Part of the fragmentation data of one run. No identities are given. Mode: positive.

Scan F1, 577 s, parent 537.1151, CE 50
[340.047,112]; [299.016,999]; [298.020,122]; [297.022,356]; [60.088,56]

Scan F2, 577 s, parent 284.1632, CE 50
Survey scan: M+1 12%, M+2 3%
[241.102,890]; [240.108,999]; [239.108,340]; [225.770,143]; [131.118,194]; [95.985,145]; [58.965,128]

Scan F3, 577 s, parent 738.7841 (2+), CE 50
[500.187,13]; [263.084,126]; [262.091,374]; [261.088,999]; [158.137,12]; [157.133,44]

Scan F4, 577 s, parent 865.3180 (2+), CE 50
[499.192,89]; [279.062,72]; [277.062,486]; [263.085,112]; [262.089,140]; [261.088,999]; [228.432,88]; [183.266,74]

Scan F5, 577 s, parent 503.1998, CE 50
[463.726,42]; [265.101,82]; [263.085,86]; [261.091,49]; [247.092,999]; [239.106,312]; [221.096,61]; [187.785,43]; [114.072,50]; [84.081,52]

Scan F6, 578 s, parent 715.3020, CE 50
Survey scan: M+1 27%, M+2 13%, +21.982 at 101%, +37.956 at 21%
[239.106,999]; [192.057,13]; [152.037,37]; [143.118,12]; [131.118,107]; [128.094,14]; [112.099,23]; [88.075,44]; [84.081,16]

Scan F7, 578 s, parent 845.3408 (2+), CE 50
[1426.561,116]; [472.108,85]; [459.100,94]; [420.361,116]; [261.088,789]; [239.106,999]

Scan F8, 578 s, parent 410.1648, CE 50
[397.211,215]; [239.105,999]; [191.351,225]; [117.211,202]; [104.146,207]; [77.028,368]; [60.445,190]; [55.726,183]

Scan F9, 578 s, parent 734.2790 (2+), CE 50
[515.152,679]; [295.063,123]; [293.213,81]; [277.053,566]; [239.106,999]

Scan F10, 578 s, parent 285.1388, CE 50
[241.101,783]; [240.108,999]; [239.106,220]; [131.117,135]; [129.122,138]; [88.075,145]; [65.978,130]

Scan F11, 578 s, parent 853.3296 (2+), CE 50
[515.145,69]; [444.036,50]; [277.061,527]; [246.584,54]; [240.109,75]; [239.106,999]; [228.427,96]

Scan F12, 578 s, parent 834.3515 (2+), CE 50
[1062.423,107]; [356.692,87]; [305.874,77]; [241.104,91]; [240.109,143]; [239.106,999]; [236.474,99]; [208.025,77]

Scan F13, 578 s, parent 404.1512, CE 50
[242.778,901]; [215.859,921]; [178.772,764]; [136.725,907]; [89.385,866]; [84.101,830]; [58.484,999]

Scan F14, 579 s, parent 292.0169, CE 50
[262.007,999]; [170.015,437]; [154.111,385]; [109.832,455]; [95.172,387]; [56.619,484]

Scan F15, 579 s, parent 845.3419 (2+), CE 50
[261.088,999]; [239.106,874]; [183.533,227]

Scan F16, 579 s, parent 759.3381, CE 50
[461.954,67]; [283.070,999]; [261.089,79]; [239.105,106]

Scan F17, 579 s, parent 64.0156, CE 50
[56.661,999]

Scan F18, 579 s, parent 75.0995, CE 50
[75.100,999]; [46.065,71]

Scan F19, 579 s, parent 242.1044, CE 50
[131.118,934]; [112.099,427]; [97.075,360]; [89.079,512]; [88.076,562]; [70.065,999]; [68.077,382]; [60.931,375]

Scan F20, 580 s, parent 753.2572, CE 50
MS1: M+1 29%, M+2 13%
[515.150,84]; [295.063,16]; [277.061,999]

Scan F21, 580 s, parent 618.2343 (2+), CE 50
[1133.734,604]; [999.747,587]; [682.037,556]; [261.088,999]; [226.060,488]; [150.236,489]

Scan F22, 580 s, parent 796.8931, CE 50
[460.317,999]; [395.819,847]; [351.991,846]

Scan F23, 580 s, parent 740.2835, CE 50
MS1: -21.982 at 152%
[651.261,35]; [637.806,37]; [509.993,42]; [264.086,204]; [263.084,480]; [262.090,473]; [261.088,999]; [257.191,40]; [187.839,41]; [158.137,43]

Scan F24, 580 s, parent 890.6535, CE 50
[867.254,999]; [528.943,631]; [341.165,626]; [293.794,657]; [225.966,622]; [193.983,703]

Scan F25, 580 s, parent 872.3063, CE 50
[277.061,999]; [254.108,188]; [176.670,165]; [102.533,185]; [94.414,189]; [91.588,152]

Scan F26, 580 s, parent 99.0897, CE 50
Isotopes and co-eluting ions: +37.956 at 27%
[83.749,966]; [75.944,868]; [57.302,772]; [47.206,999]; [44.678,782]; [44.294,875]; [43.894,854]

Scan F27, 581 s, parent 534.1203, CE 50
[534.120,89]; [337.049,70]; [336.053,24]; [296.024,999]; [295.025,321]; [294.010,36]; [293.010,32]; [265.980,27]; [264.980,19]; [264.001,18]

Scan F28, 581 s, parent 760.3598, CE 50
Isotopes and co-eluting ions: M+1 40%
[347.212,277]; [283.071,568]; [239.106,999]

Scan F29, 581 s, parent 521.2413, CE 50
[413.194,213]; [297.596,207]; [283.071,999]; [143.101,195]; [113.800,184]; [70.787,200]

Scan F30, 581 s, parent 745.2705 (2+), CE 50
[261.087,999]; [233.295,427]; [193.854,471]

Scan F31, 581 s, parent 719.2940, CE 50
[419.252,183]; [241.102,999]; [240.110,201]; [239.106,910]; [131.117,263]; [90.939,163]

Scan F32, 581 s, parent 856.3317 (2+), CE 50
[1347.752,279]; [615.279,283]; [536.542,279]; [467.078,290]; [365.492,276]; [329.752,283]; [261.088,999]; [228.427,349]; [222.867,256]; [192.417,310]

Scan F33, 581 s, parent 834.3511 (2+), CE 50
[241.104,94]; [240.110,154]; [239.106,999]; [176.299,54]

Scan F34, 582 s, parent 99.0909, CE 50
[95.332,999]; [93.495,786]; [40.719,834]

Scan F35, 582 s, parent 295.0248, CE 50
[295.025,999]; [264.980,111]

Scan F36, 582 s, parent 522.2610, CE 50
[347.962,999]; [289.296,807]; [117.886,831]; [110.906,752]; [87.914,822]; [58.043,709]

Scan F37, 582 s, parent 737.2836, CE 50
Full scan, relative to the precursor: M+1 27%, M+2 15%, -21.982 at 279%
[261.088,999]; [157.133,36]

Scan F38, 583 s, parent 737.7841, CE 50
[262.091,55]; [261.088,999]; [157.134,42]

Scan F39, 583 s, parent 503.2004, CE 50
[265.103,95]; [263.085,36]; [247.092,999]; [239.106,290]; [199.043,33]; [161.189,32]; [58.909,35]

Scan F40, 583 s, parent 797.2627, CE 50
[220.971,984]; [204.963,983]; [156.359,919]; [154.012,895]; [137.752,999]

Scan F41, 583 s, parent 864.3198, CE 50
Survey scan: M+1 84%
[352.187,112]; [277.062,390]; [261.088,999]; [93.005,103]

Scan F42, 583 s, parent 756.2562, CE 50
[726.469,383]; [349.938,438]; [280.063,626]; [279.059,999]; [277.062,707]; [264.873,415]

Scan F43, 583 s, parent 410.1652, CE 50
[320.135,301]; [239.106,999]; [172.932,319]; [122.100,246]; [52.036,257]

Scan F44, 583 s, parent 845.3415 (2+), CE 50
[499.183,150]; [441.877,91]; [441.796,120]; [357.661,83]; [343.368,83]; [261.088,835]; [239.106,999]; [227.833,88]; [195.343,84]; [179.203,82]

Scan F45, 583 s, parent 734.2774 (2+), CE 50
[515.151,707]; [295.064,147]; [277.053,637]; [239.106,999]

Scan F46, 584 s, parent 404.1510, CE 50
[239.105,999]; [228.428,221]; [95.016,131]; [74.024,189]

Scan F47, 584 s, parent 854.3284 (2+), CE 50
[616.179,110]; [515.157,145]; [277.060,521]; [240.109,166]; [239.106,999]; [200.417,60]

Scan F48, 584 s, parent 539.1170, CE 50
[539.117,173]; [373.092,47]; [301.019,999]; [300.023,50]; [299.006,82]; [270.971,78]; [238.944,47]; [173.955,45]; [128.095,99]; [97.076,77]

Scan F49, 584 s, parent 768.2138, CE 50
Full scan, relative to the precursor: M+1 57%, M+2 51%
[683.205,174]; [530.123,608]; [472.823,173]; [448.146,293]; [310.029,205]; [293.026,377]; [292.028,999]; [262.007,605]; [251.985,192]; [157.134,428]

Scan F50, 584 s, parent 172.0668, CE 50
[113.326,353]; [111.806,342]; [78.036,360]; [77.028,999]; [60.057,550]; [55.119,304]; [43.576,330]; [42.470,327]

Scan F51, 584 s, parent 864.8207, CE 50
[277.061,455]; [261.088,999]; [240.317,80]; [101.815,74]; [101.549,79]; [94.749,85]

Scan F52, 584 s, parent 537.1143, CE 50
[299.018,999]; [298.021,107]; [297.022,308]; [204.934,60]

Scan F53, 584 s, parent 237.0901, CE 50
[237.091,274]; [216.783,168]; [192.057,218]; [128.094,999]; [113.888,147]; [97.076,514]; [96.009,171]; [70.972,140]; [67.048,151]

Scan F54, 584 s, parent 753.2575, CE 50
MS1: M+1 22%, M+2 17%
[515.149,76]; [295.062,13]; [277.061,999]

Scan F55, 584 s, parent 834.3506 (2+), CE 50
[548.782,70]; [365.294,67]; [241.103,144]; [240.108,144]; [239.106,999]; [228.431,66]; [223.034,63]

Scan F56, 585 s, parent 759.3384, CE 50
[604.292,125]; [356.431,112]; [283.069,999]; [239.105,269]

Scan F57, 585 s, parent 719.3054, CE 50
[585.501,239]; [242.107,294]; [241.104,974]; [240.109,293]; [239.107,999]; [131.119,292]

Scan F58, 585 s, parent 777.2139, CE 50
[301.017,999]; [203.334,688]; [94.962,561]

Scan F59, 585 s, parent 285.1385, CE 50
[241.103,691]; [240.108,999]; [239.106,167]; [130.967,152]; [128.908,166]; [92.036,129]; [82.985,138]; [57.082,134]

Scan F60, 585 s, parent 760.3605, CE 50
[283.071,259]; [239.106,999]; [203.731,138]; [139.376,133]; [117.786,117]; [94.096,136]

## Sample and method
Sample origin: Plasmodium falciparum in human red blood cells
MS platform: Thermo Orbitrap Exploris 240
Treatment: vehicle (DMSO)
Strain: PfD7-GFP
Material: red blood cells
Time: 8 h
Health: infected
Run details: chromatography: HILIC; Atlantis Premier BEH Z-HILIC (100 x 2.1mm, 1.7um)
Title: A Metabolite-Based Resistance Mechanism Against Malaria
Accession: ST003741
